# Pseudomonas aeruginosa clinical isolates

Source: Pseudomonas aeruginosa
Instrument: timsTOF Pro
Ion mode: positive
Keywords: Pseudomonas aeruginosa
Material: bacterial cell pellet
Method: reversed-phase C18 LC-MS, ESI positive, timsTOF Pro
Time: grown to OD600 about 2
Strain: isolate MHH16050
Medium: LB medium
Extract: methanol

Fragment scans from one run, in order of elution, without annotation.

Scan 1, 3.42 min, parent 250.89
81.61 5
82.61 11
83.61 12
86.62 17
93.51 7
95.50 3
110.39 100
111.39 4
138.18 5
166.01 31
178.03 28
222.92 26
233.87 8
250.89 87

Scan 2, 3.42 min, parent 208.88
51.85 4
65.74 20
74.65 53
77.64 26
91.53 45
92.52 27
94.52 70
95.51 4
99.42 17
104.42 8
117.32 24
118.32 58
120.29 69
128.23 4
132.20 16
136.20 45
146.12 100
147.12 17
150.09 13
166.91 3
173.96 49
191.90 20

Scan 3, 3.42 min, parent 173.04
53.85 8
55.85 8
59.75 7
67.74 7
68.73 8
70.73 10
72.60 6
77.64 6
78.17 7
85.49 16
106.41 7
117.32 12
118.32 10
128.29 7
132.20 11
141.63 6
144.13 4
144.14 5
146.12 7
171.01 4
172.88 3
173.02 100

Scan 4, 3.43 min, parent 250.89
81.61 7
82.61 11
83.61 13
86.62 17
93.51 7
110.39 100
138.18 4
166.01 26
178.03 27
179.03 3
222.91 23
233.87 7
250.89 76

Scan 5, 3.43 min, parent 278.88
56.83 16
61.75 11
66.73 12
70.73 41
84.58 100
84.62 71
85.58 18
86.62 51
91.53 12
101.41 12
104.42 68
110.38 11
110.39 12
114.39 10
129.28 50
130.22 52
133.18 36
147.17 8
150.09 58
168.00 15
169.99 13
186.94 12
190.91 9
194.90 13
195.94 8
199.92 12
200.82 9
200.85 10
203.92 8
215.84 11
215.91 13
226.87 9
233.85 8
233.90 10
240.84 8
275.91 8

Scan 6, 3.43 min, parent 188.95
54.83 13
56.83 15
69.72 11
70.73 27
84.62 50
86.62 24
91.53 26
105.41 11
111.40 15
112.38 12
115.33 11
116.34 14
117.32 35
118.32 36
128.23 11
139.19 15
143.15 7
143.17 6
144.14 9
144.15 23
144.17 4
145.15 9
154.08 12
155.07 6
167.04 6
168.02 6
169.01 7
171.02 30
171.96 3
176.88 3
188.91 9
188.95 100
189.06 3

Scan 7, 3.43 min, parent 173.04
56.83 9
72.58 9
72.73 8
77.64 10
79.64 8
84.58 9
84.62 9
85.49 19
86.62 11
103.43 9
104.38 8
104.42 12
105.41 7
117.32 18
128.25 8
132.20 7
142.15 5
144.15 7
146.12 7
157.07 5
172.99 10
173.00 10
173.02 100

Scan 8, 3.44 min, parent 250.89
81.61 6
82.61 12
83.61 12
86.62 15
93.51 9
110.39 100
111.39 4
138.18 5
166.01 24
178.03 29
222.92 23
233.87 8
250.89 77

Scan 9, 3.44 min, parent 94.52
51.85 22
68.73 10
75.14 13
77.64 42
94.52 100

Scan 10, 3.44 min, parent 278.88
56.83 21
61.75 12
70.73 25
84.58 100
84.62 31
85.56 10
86.62 20
102.44 8
103.43 7
104.42 30
120.32 8
122.28 6
125.32 8
129.28 21
130.22 24
133.18 38
134.17 4
134.20 8
142.15 5
143.15 5
144.14 5
150.10 33
151.09 8
168.00 12
170.00 7
170.01 4
170.06 5
175.98 5
180.97 7
181.01 5
207.89 7
211.88 5
212.86 4
215.84 5
237.89 4
261.82 7

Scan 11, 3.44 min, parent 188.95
54.83 10
56.83 57
57.83 9
61.75 21
70.73 36
71.89 6
76.64 10
82.62 12
84.62 66
85.49 9
89.53 16
91.53 25
92.10 4
96.52 10
115.33 12
118.32 57
129.28 14
138.07 6
139.19 11
143.04 4
143.15 10
144.16 4
144.18 8
153.16 7
154.08 10
155.07 11
161.08 7
166.05 7
167.03 6
171.02 64
172.01 9
183.96 10
185.93 6
188.95 100

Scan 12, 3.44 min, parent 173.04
68.73 10
70.73 16
84.58 6
85.49 24
89.51 10
97.50 8
100.51 9
109.36 8
115.34 9
117.32 7
118.32 17
128.20 6
129.23 6
130.20 11
130.23 14
131.22 7
132.16 11
144.14 16
146.12 10
171.02 9
172.95 6
172.98 9
173.02 100
173.22 6

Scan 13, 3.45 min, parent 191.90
65.74 7
77.64 21
84.62 24
91.53 9
92.53 10
94.52 25
99.42 4
104.42 16
115.33 4
118.32 15
120.29 7
120.32 8
128.23 7
129.28 12
132.20 15
134.11 4
146.09 4
146.10 4
146.12 100
146.62 5
147.09 4
150.02 3
150.09 7
164.04 3
173.97 19
174.96 7
191.89 6
191.90 3

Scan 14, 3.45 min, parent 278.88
56.83 16
59.75 7
61.75 22
70.73 15
83.61 6
84.58 100
84.62 15
85.58 5
86.62 15
87.54 9
102.44 10
104.42 35
106.40 8
106.92 3
129.28 9
130.22 22
131.23 5
133.18 42
134.17 3
136.18 4
140.17 3
147.16 3
150.09 30
154.02 4
155.09 3
167.03 5
169.99 7
174.99 4
176.04 4
181.93 4
186.94 5
198.92 3
215.84 9
241.87 4
243.87 4
261.82 5

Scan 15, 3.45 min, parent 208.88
65.74 7
74.65 39
77.64 5
91.53 19
92.52 10
94.52 100
95.51 7
99.42 20
104.42 6
117.32 6
118.32 39
120.29 53
121.28 4
132.20 7
136.20 82
137.20 7
146.12 92
147.12 8
150.09 26
163.05 5
173.96 52
174.96 3
191.90 25

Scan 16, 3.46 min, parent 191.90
65.74 27
70.73 11
77.64 31
84.62 12
86.62 13
94.52 20
99.42 24
102.43 10
104.42 29
105.41 19
117.32 17
118.32 12
120.28 12
128.23 9
132.20 16
135.69 8
144.12 7
146.12 100
146.89 5
146.99 3
147.04 3
150.09 28
152.10 8
172.98 8
173.96 37
174.96 14
175.97 8
191.87 8

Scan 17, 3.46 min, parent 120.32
61.71 20
65.74 13
74.72 7
77.64 20
79.57 39
89.48 7
92.52 22
93.53 13
97.42 24
102.43 13
103.43 100
104.42 7
105.41 15
120.29 8
120.32 82

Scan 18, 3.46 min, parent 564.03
60.79 6
70.73 49
71.72 4
84.58 12
102.44 13
113.37 5
131.24 3
141.16 12
159.06 5
169.97 4
180.98 5
186.93 8
197.90 8
215.87 5
216.89 100
217.89 14
273.87 3
317.04 8
345.19 8
564.04 7

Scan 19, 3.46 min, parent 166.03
77.64 22
79.64 3
91.53 8
103.43 24
105.41 10
107.39 3
120.32 100
121.32 8
131.21 4

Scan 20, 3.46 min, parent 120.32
51.85 6
77.64 17
79.57 32
91.53 15
92.52 9
93.53 17
94.53 3
103.43 95
104.43 9
105.41 16
120.29 3
120.32 100

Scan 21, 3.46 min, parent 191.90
56.83 11
65.74 39
66.73 12
68.73 10
77.64 29
92.52 27
94.52 32
95.51 10
99.42 34
100.96 5
104.42 20
117.32 21
118.32 24
128.23 13
128.84 3
129.17 11
129.22 10
132.20 32
137.07 8
142.63 11
146.12 100
147.12 6
150.09 15
151.00 13
161.02 10
173.96 15

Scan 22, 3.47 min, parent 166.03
77.64 18
79.64 4
91.53 6
103.43 18
105.40 8
107.39 3
120.32 100
121.32 6

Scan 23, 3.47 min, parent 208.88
65.74 19
74.65 38
77.64 11
91.53 45
92.52 26
94.52 100
99.42 20
104.42 13
105.40 9
117.32 13
118.32 43
120.29 62
128.23 4
132.20 14
136.20 57
137.20 7
146.12 96
147.12 8
150.09 22
151.09 4
164.03 3
173.96 45
174.96 3
191.90 9

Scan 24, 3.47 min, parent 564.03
70.73 41
71.72 4
84.58 13
102.44 8
131.24 5
141.16 5
153.08 3
186.93 9
197.90 6
198.92 4
215.87 4
216.89 100
217.89 12
273.87 4
317.04 3
345.19 6

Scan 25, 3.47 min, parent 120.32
51.85 4
65.75 4
77.64 11
79.57 8
91.53 11
93.53 12
103.43 85
104.42 5
105.40 5
120.32 100

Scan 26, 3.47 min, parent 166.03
77.64 14
91.53 6
103.43 15
105.40 5
107.39 4
120.32 100
121.32 8

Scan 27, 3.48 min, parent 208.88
65.74 14
74.65 46
77.64 11
84.62 8
91.53 38
92.52 17
94.52 90
99.42 23
104.42 6
105.40 10
117.32 20
118.32 54
120.29 64
132.20 12
136.20 79
137.20 8
146.12 100
147.12 19
150.09 22
164.03 4
173.97 48
174.96 5
191.90 14

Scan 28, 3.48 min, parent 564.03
70.73 34
71.72 3
84.58 8
102.44 16
130.22 6
141.16 8
159.06 4
186.93 9
197.90 10
215.87 4
216.89 100
217.89 10
273.87 5
283.91 3
317.04 4
345.19 4
564.03 4

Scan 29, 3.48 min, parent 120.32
51.85 4
65.74 3
77.64 15
79.57 3
91.53 13
93.53 15
103.43 85
104.43 6
105.40 7
120.32 100

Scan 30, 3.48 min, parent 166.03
77.64 19
79.64 4
91.53 6
103.43 24
105.40 8
107.39 3
120.32 100
121.32 7

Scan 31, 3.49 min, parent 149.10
56.83 26
77.64 41
79.58 13
79.64 15
85.49 8
89.49 11
93.53 36
102.43 14
102.44 14
103.43 100
104.38 9
104.43 11
105.41 12
105.43 11
106.39 19
117.25 9
137.07 10
149.11 10

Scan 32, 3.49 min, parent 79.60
46.85 3
47.85 6
61.75 7
64.71 100
65.70 4
77.64 11
79.60 58
79.64 5

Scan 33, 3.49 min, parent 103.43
50.85 14
51.85 28
52.84 7
62.75 5
65.71 5
74.64 5
75.64 5
77.64 100
85.49 6
103.43 77

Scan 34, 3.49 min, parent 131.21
56.83 7
69.74 16
77.64 35
78.02 3
78.63 4
79.58 12
84.58 8
85.49 7
86.62 49
89.45 5
89.48 16
89.49 6
103.43 100
105.40 28
112.29 7
114.27 8
131.22 6

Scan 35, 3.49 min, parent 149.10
65.74 8
77.64 19
78.63 12
78.64 7
79.64 22
91.53 10
93.53 19
103.43 100
104.43 18
105.41 8
106.40 9
106.42 7
107.39 34
120.32 7
121.30 13
131.21 9
132.16 5
134.18 4

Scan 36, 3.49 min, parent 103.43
50.85 8
51.85 22
53.84 4
69.18 3
70.67 4
74.64 3
77.64 100
103.43 79

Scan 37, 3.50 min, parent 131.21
51.85 15
53.85 3
61.73 3
69.74 5
77.64 12
78.63 3
86.54 3
86.62 26
89.48 3
103.43 100
104.43 9
105.41 24
119.23 4

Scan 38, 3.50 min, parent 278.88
56.83 13
57.84 4
61.75 13
75.61 4
84.58 100
84.62 12
85.58 4
97.50 4
102.44 7
104.42 60
105.41 4
110.39 3
120.32 9
122.29 3
130.22 14
133.18 60
134.18 4
136.20 3
142.14 3
150.10 38
164.00 3
168.00 12
169.99 3
214.86 4
230.85 4
261.83 3

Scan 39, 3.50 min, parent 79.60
47.85 5
50.85 7
51.84 4
61.72 3
61.75 5
64.71 100
77.64 15
79.60 39
79.64 4

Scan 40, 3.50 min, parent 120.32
51.85 7
65.74 4
77.64 19
91.53 14
93.53 12
103.43 91
104.43 6
105.41 7
120.32 100
